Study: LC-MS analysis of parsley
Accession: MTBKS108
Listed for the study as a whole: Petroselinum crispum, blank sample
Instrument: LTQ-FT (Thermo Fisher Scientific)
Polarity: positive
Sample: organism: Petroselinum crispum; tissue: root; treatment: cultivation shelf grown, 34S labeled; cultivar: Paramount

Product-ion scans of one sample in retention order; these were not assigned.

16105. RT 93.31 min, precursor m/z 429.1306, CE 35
strong (>30%): 237.0850
medium (5-30%): 411.2992 341.1653 410.3879
weak (<5%): 383.4013

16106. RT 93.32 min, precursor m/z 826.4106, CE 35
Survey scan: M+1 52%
strong (>30%): 808.5544 568.3846
medium (5-30%): 807.6722 764.4616 705.6420 493.4600 733.7527 697.1565
weak (<5%): 751.4104 488.4644 532.6439 733.0229

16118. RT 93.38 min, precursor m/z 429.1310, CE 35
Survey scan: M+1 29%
strong (>30%): 237.0537
medium (5-30%): 341.1029 411.2892 410.3391

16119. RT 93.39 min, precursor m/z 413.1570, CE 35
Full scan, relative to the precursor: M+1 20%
strong (>30%): 221.0034

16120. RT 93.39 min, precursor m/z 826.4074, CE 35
strong (>30%): 808.7239 568.4029 807.9969
medium (5-30%): 764.4627 733.0123 705.5493 550.5096 556.2748 532.5436 493.5177 781.5812 733.6949 679.6691 610.3388

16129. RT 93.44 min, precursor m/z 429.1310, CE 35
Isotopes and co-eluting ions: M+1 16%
strong (>30%): 237.0497
medium (5-30%): 411.3931 341.1624 410.2755

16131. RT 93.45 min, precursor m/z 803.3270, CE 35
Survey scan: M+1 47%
strong (>30%): 784.5881 785.5884
medium (5-30%): 758.9182 661.5377 654.6601 771.5745 593.6813 411.4040 768.8283 686.4389 510.3629 746.7763 655.6024 728.6205

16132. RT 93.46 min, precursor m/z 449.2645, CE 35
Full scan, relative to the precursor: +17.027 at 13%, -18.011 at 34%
strong (>30%): 431.3078 337.3365
medium (5-30%): 391.3852 305.2924 416.9358 421.3506 413.2390 245.0649 375.1754 389.2133 239.1245 386.8166 393.4731 347.2062

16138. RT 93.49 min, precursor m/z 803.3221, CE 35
strong (>30%): 784.5552 785.8263 251.0959 757.5135 729.0964
medium (5-30%): 655.8979 745.8738 601.0284 371.6660 697.4891 397.2045 676.2143 715.7910 583.4324

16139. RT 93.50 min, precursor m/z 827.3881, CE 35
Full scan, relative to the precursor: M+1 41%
strong (>30%): 568.4067 271.1636 808.5201 695.3718 809.6372
medium (5-30%): 569.3727 493.3315 697.4036 550.3714
weak (<5%): 677.5526 516.5507 403.2816

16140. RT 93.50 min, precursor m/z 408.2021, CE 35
strong (>30%): 390.3311 389.3242
medium (5-30%): 193.0842 349.2975 361.4337 348.3686 372.4225 330.9280 391.4308 169.0180 209.2013 345.4006 365.2055 371.2255

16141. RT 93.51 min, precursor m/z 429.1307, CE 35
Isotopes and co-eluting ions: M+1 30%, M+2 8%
strong (>30%): 236.9473
medium (5-30%): 237.9594 411.4473 341.0954 412.4420
weak (<5%): 342.1694 311.2816

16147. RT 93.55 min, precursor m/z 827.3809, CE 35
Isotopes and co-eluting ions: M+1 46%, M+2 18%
strong (>30%): 271.0988 568.3414 695.4638 808.4616
medium (5-30%): 809.5964 569.4100 677.4427 493.3482 499.4120
weak (<5%): 401.0306 402.8246

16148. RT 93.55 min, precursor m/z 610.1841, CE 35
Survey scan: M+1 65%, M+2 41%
strong (>30%): 355.1976
medium (5-30%): 267.0344 281.1812 221.0171
weak (<5%): 370.9750

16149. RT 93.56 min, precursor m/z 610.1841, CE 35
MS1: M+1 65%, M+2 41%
strong (>30%): 355.0991
medium (5-30%): 356.1688 266.9863 281.1644
weak (<5%): 221.1634 370.9714

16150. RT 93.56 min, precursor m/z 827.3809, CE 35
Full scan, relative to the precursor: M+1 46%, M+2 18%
strong (>30%): 271.0924 695.3558
medium (5-30%): 696.3452 809.5345 569.4959 568.4218 272.0960 810.6194
weak (<5%): 677.3868

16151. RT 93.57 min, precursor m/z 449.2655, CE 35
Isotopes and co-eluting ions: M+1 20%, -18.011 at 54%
strong (>30%): 431.2702
medium (5-30%): 391.3698 305.2025 389.3468 403.3117 413.2921 440.0543 417.0420 238.2143 169.0024 361.4407 421.2948
weak (<5%): 335.3803 418.2159

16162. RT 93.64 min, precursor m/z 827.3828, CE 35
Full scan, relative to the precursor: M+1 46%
strong (>30%): 271.1499 695.3622 568.3320
medium (5-30%): 808.5119 569.3412 809.4971 677.5232

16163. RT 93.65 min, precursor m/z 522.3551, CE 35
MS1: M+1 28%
strong (>30%): 504.4583 505.5237 184.0238

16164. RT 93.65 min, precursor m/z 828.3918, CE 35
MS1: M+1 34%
strong (>30%): 271.0631 695.3709
medium (5-30%): 696.4433 809.5569 569.4653 272.0269
weak (<5%): 568.4727

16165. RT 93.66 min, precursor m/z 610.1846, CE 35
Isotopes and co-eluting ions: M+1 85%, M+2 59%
strong (>30%): 355.1282
medium (5-30%): 267.0193 281.0869 221.1076 371.0133
weak (<5%): 591.4387 285.0277

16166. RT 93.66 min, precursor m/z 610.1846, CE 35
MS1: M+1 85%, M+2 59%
strong (>30%): 355.1174
medium (5-30%): 356.0972 267.0116 281.1200 221.0947 371.0197
weak (<5%): 593.4936

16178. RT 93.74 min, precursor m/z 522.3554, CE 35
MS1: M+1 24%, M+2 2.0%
strong (>30%): 504.4406 184.0390

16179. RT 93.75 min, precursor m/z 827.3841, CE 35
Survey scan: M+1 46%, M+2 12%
strong (>30%): 271.0771 695.3455
medium (5-30%): 696.4246
weak (<5%): 809.4724 272.0590 677.5098

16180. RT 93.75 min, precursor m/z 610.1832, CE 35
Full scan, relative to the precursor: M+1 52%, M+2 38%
strong (>30%): 355.1671
medium (5-30%): 267.1000 281.0578 221.0700
weak (<5%): 285.0246

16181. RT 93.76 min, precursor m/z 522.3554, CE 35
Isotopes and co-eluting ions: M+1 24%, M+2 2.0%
strong (>30%): 504.4630 505.4715 184.1070
weak (<5%): 185.1636

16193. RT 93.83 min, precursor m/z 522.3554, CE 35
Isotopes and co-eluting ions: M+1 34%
strong (>30%): 504.4725
medium (5-30%): 184.0842

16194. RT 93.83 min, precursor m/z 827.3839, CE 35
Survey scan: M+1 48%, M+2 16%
strong (>30%): 271.0872 695.3483
medium (5-30%): 696.4631 272.0716 809.4894
weak (<5%): 677.3448

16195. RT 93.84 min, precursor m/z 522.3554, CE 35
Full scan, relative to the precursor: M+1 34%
strong (>30%): 504.4620 505.4886 184.0404

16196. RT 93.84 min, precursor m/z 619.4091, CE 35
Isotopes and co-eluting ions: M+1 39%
strong (>30%): 425.3068 601.5748 600.8896
medium (5-30%): 409.2991 583.5114 587.3593 541.6392 602.4062
weak (<5%): 558.9105 575.5047 531.5446

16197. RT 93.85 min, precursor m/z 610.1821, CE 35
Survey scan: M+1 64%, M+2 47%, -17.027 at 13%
strong (>30%): 355.1299 356.1921
medium (5-30%): 267.0038 281.0705 221.0852
weak (<5%): 370.9498 268.1028

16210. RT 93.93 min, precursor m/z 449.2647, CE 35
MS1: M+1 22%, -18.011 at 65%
strong (>30%): 431.3244 381.2584
medium (5-30%): 391.3709 389.3493 337.3910 361.3918 413.3212 375.3181 403.3752
weak (<5%): 371.1261 421.2969 390.2600 307.3656 387.4373

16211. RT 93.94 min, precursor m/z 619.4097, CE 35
strong (>30%): 425.3297 601.5891 409.3591
medium (5-30%): 600.5649 583.6473 587.5012 559.7354 582.9859 411.4040 524.5071 419.3124 566.5536
weak (<5%): 573.2493 379.3806

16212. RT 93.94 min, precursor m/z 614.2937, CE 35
strong (>30%): 357.2339 358.1693 356.1799 595.4573 596.4486 359.1702 355.2071
medium (5-30%): 597.3193 553.7645 269.1631 511.2842 567.4947 579.9571 554.6204

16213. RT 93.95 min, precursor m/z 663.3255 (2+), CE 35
strong (>30%): 1083.6517 542.1842 644.5948 1083.0026 616.8355 607.5455
medium (5-30%): 1033.7882 645.5500 533.2921 1081.6570 293.1406 1069.7699 242.9577 631.6201

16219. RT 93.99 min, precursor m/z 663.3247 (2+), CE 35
strong (>30%): 1083.8058 542.4449 541.7792 644.6374 1082.7961
medium (5-30%): 645.5870 1081.7375 607.4943 1033.8677 1033.2578 293.1951 495.7347 791.6467 243.1892

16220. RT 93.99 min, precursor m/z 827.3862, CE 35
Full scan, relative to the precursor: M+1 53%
strong (>30%): 271.0991 695.4285
medium (5-30%): 808.4963 809.6252 697.3302
weak (<5%): 499.2923 313.1547

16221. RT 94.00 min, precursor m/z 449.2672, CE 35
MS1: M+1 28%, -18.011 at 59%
strong (>30%): 431.3606 381.2737
medium (5-30%): 389.3191 337.3252 391.3844 361.3043 385.1526 403.3305 407.4263 245.1921 413.4200
weak (<5%): 406.4765 375.2221 169.1195

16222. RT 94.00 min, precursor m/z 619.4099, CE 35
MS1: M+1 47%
strong (>30%): 425.2973 601.5819 583.5340 409.3146 600.5761
medium (5-30%): 587.5289 559.4439 379.2491 461.3833 391.4318 524.2711 497.3633 565.4756 561.5488

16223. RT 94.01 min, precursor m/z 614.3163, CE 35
strong (>30%): 595.5787 357.0872 358.1105 356.3488 596.4477 359.0660 355.2062 269.0422 569.0803
medium (5-30%): 553.5154 352.1000 582.9521 441.3412 568.0113

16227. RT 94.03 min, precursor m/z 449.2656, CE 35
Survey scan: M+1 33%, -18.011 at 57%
strong (>30%): 431.2609
medium (5-30%): 430.4780 381.2916 391.4664 389.3661 432.1957 403.3470 404.4757 361.3389 390.4530
weak (<5%): 439.5256 377.4645

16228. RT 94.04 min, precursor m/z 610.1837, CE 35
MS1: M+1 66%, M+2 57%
strong (>30%): 356.1262 355.1540 357.1757
medium (5-30%): 267.0220 593.5198 268.0968 594.4410 281.0841 269.0886 220.9917 282.1396 284.9225 371.0743 372.1523

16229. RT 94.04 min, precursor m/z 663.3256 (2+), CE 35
strong (>30%): 1083.7047 542.2719 644.5789 645.5947 1082.8956 1033.7423 616.7822
medium (5-30%): 541.2454 607.3852 533.2222 603.5992 243.2184 1069.9084 293.2946

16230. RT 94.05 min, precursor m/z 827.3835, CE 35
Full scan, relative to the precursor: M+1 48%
strong (>30%): 271.0642 695.4697
medium (5-30%): 808.5365 809.7426 568.3060 725.3679 677.5876 523.7508 711.9958 565.6807 781.5403
weak (<5%): 379.1984 697.3932 329.2229

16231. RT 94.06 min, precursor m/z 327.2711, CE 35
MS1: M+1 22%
strong (>30%): 309.2625 310.2760
medium (5-30%): 268.3368 128.9954 249.1955 213.1527 250.3049 227.0709 143.0287 282.3128 291.3063
weak (<5%): 299.2441 292.3667 97.0231

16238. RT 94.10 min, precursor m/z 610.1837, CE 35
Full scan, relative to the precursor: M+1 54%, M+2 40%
strong (>30%): 355.1337
medium (5-30%): 267.0714 281.1060 591.3724
weak (<5%): 221.1112 370.9595

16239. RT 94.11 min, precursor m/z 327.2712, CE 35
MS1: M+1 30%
strong (>30%): 309.2929 310.3024
medium (5-30%): 268.2888 249.2337 129.0157 213.1215 227.0611 97.0301 282.2631 291.3009 143.0661 281.2287
weak (<5%): 228.2517 169.0681

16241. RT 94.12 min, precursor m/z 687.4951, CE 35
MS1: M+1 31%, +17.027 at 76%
strong (>30%): 669.4055 651.7245
medium (5-30%): 429.9937 432.1757 505.4226 552.5312 431.1333 543.4092 255.2662 487.3369 589.1303 627.1111 435.2638 517.3157

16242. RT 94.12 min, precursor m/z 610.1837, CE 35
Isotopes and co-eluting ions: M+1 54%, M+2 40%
strong (>30%): 355.1456 356.1449 357.1746
medium (5-30%): 267.0622 593.4210 281.0834 269.1618 594.5877 282.1479 221.0948 372.1688 371.0607 268.0050
weak (<5%): 283.1957

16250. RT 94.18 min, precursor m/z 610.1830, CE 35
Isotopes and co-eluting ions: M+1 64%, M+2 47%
strong (>30%): 355.0859
medium (5-30%): 267.0143 281.0802 221.1193
weak (<5%): 370.9910

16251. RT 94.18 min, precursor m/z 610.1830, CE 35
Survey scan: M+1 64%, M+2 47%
strong (>30%): 355.1247 356.2141
medium (5-30%): 267.1278 281.1650 221.1532
weak (<5%): 268.0193 370.9666

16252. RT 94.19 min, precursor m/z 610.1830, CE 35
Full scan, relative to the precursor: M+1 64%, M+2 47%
strong (>30%): 356.1450 355.1423 357.1956
medium (5-30%): 267.0273 268.0322 593.5440 281.1333 221.1743 282.1522 269.1091 594.5478 370.9924
weak (<5%): 371.9572

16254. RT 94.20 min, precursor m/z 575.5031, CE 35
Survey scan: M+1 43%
strong (>30%): 557.4565 263.2720 514.5917
medium (5-30%): 529.2675 556.5477 239.1671 558.3517 319.3768 483.0882 531.5452 443.3013 513.4620 517.5685 245.2558

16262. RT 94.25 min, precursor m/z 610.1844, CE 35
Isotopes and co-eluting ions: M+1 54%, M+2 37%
strong (>30%): 355.0862
medium (5-30%): 267.0577 281.0991
weak (<5%): 221.1448 371.0742 591.5156

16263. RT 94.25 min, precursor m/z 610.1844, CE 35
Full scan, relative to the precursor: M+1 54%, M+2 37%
strong (>30%): 355.1424
medium (5-30%): 356.2040 267.0340 281.0527
weak (<5%): 221.0910 268.0875 371.0512

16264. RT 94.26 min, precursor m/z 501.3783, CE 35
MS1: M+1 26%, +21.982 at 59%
strong (>30%): 483.4693 409.4018 427.3741
medium (5-30%): 353.2962 482.7000 370.9575 335.3942

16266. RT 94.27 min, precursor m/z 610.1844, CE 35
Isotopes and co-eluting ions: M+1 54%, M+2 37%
strong (>30%): 355.1343 356.1463 357.1709
medium (5-30%): 266.9575 593.5640 281.1415 268.1162 269.0755 594.6553 282.1833 221.0919 283.1248
weak (<5%): 371.0673

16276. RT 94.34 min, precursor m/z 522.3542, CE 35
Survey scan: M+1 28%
strong (>30%): 504.5060
medium (5-30%): 184.0003 503.6579

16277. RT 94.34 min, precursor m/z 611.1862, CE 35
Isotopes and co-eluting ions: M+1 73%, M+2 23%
strong (>30%): 355.1212
medium (5-30%): 356.1946 267.0784 281.1089 221.0880
weak (<5%): 268.0200

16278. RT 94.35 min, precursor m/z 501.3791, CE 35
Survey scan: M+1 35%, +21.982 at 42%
strong (>30%): 483.4650 409.4173 482.7284 427.4384
medium (5-30%): 353.3404 371.1293 335.3780

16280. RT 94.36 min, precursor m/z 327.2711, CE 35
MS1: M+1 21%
strong (>30%): 309.2641 310.2538
medium (5-30%): 249.1711 281.2640 213.0833 128.9637 299.1764 268.2029 250.2187 227.0998 214.1454
weak (<5%): 143.0612 291.2435 155.1086

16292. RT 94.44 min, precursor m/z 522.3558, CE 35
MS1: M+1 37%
strong (>30%): 504.4844 184.1214
weak (<5%): 503.4925

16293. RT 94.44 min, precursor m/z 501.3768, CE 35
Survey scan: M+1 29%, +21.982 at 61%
strong (>30%): 483.4629 482.4908 409.4170
medium (5-30%): 427.4213 353.2986 236.2448

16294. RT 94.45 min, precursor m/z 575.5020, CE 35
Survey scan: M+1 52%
strong (>30%): 557.5339 556.7408 501.4329 263.2944
medium (5-30%): 529.4088 483.2566 558.6377 514.8400 255.1264 403.0422 538.5173 544.2832 515.4750 369.2321

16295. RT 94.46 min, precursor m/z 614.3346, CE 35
strong (>30%): 357.0856 358.2333 595.4161 356.0908
medium (5-30%): 596.5281 359.0853 355.1628 268.9812 221.2043 283.1494 555.3984 577.5867 223.0878 284.2365

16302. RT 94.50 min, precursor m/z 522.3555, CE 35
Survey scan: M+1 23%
strong (>30%): 504.3698 184.0084

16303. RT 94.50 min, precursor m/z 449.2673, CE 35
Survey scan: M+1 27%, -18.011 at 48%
strong (>30%): 431.3744 430.7073
medium (5-30%): 337.2182 391.4211 421.4149 263.2890 404.4865 387.3879 295.2343 390.4822 361.3099 403.1980 417.3447 413.4334

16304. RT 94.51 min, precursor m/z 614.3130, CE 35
strong (>30%): 357.1366 358.0848 359.1243 356.1400 595.4941 355.1032
medium (5-30%): 267.7875 596.5580 269.0720 283.1101 567.6451 553.4358 270.1462 578.5443

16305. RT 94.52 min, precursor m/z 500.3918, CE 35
strong (>30%): 482.4972
medium (5-30%): 236.2233

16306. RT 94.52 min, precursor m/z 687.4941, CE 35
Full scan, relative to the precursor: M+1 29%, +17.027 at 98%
strong (>30%): 669.3338 654.7133 553.6264
medium (5-30%): 552.5524 431.1227 341.9980 343.2911 487.3820 627.5220 669.9686 359.2245 615.1623 309.2829 543.4620

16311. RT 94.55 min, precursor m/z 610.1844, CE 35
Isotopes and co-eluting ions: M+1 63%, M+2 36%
strong (>30%): 356.1474 355.1097 357.1099
medium (5-30%): 267.0111 268.0393 281.1602 593.4352 282.0562 221.1055 372.0374 269.0390 594.5330
weak (<5%): 579.2357 371.0572

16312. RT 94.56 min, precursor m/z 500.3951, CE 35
strong (>30%): 482.4702
medium (5-30%): 236.1954

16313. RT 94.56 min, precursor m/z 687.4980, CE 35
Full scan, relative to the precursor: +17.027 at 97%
strong (>30%): 669.7701 668.8939 655.7203 552.5477 654.6818 430.0392 599.3911 613.3810 659.6028 629.2836 505.4399
medium (5-30%): 441.3189 407.1752 343.1879

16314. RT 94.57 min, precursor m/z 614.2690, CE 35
strong (>30%): 357.0789 358.1516 356.0991 595.5212 596.5363 359.1517 355.2363
medium (5-30%): 269.0895 268.1228 567.5271 580.1946 267.0064 271.0541 223.0289

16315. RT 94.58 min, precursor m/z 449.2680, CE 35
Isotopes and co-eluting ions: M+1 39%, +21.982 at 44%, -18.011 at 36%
strong (>30%): 431.1406
medium (5-30%): 421.3212 391.3965 404.3660 389.4311 403.1761 413.4261 373.0625 349.3045 263.2819 361.4282 420.4134
weak (<5%): 334.3839

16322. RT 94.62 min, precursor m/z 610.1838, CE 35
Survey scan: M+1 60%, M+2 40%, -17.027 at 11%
strong (>30%): 355.1060
medium (5-30%): 267.1034 281.1682 370.9402 284.9176
weak (<5%): 221.1244

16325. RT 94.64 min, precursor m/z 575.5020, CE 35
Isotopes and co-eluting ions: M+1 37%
strong (>30%): 557.4001 263.3311
medium (5-30%): 515.4639 529.0690 319.3667 487.4117 239.0119 501.5386 517.4496 313.2722 513.6805 558.5644 483.2993 333.3957

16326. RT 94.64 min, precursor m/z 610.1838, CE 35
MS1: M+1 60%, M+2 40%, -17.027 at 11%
strong (>30%): 356.1275 355.0895 357.1289
medium (5-30%): 267.0200 268.0237 281.0953 269.1114 593.5061 221.0829 594.6719 372.1100
weak (<5%): 282.2606 579.3513 283.2008

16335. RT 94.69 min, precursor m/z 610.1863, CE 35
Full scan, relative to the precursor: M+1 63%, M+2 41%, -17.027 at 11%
strong (>30%): 355.1122
medium (5-30%): 267.0319 281.1907
weak (<5%): 221.1411

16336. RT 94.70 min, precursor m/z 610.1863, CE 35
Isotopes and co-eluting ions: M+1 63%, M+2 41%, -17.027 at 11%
strong (>30%): 355.1063
medium (5-30%): 356.1347 267.0080 281.1261 221.0504
weak (<5%): 371.0738 268.1047

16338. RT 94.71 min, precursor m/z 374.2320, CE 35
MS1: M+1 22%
strong (>30%): 342.2709
medium (5-30%): 356.4128
weak (<5%): 329.3289

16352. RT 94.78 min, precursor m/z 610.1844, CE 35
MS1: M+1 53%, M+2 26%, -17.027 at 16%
strong (>30%): 355.0964
medium (5-30%): 267.0406 281.1856
weak (<5%): 591.4405 221.1232

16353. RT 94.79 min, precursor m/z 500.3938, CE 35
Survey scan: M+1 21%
strong (>30%): 482.4905
medium (5-30%): 236.1943

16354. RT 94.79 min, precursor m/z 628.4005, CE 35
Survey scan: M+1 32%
strong (>30%): 568.3955 586.4286
medium (5-30%): 526.3968 508.4814 610.5191 609.6343 467.4988 565.5312
weak (<5%): 611.4554 592.5037 544.7989 595.3547 553.7382 368.3978

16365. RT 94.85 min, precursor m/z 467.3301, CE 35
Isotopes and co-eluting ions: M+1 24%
strong (>30%): 369.2964 439.3940 383.3647 449.4932 355.3298 341.3040 368.2813 257.1754 382.3140 397.3925
medium (5-30%): 271.2468 327.2781 411.3372 448.8675

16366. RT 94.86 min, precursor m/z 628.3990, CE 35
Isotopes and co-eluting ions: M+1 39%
strong (>30%): 568.4146 586.3610 526.5298 508.4813 610.5651
medium (5-30%): 609.4495 567.4930 611.5922 569.4865 420.2697 383.2432 539.5226 600.4918 540.6633

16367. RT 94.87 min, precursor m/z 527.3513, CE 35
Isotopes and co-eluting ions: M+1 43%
strong (>30%): 467.4282 485.4686
medium (5-30%): 509.5108 383.3556 369.4032 508.6535 484.7532 499.4730
weak (<5%): 401.3522

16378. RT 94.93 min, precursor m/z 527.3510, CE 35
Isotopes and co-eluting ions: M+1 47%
strong (>30%): 467.4271 485.4666
medium (5-30%): 509.5008 383.3463 439.4114 369.4011 508.5439 499.4988 341.3151
weak (<5%): 497.3642 397.3380

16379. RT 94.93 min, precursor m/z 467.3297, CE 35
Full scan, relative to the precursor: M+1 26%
strong (>30%): 369.3761 449.3579 439.4388 383.4023 355.2934 368.3363 382.4312 271.2351 341.3387
medium (5-30%): 257.1426 281.2486 285.2934 243.1311 313.3152

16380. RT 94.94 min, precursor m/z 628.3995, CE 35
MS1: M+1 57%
strong (>30%): 568.3608 586.4120 526.5418 508.4443 610.5356
medium (5-30%): 609.5667 467.3992 498.5667 567.2331 497.8067 569.4252 423.4165 600.5631 591.5731

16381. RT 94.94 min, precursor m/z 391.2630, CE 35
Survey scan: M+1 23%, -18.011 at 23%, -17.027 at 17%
strong (>30%): 373.3271
medium (5-30%): 277.1469 275.1599
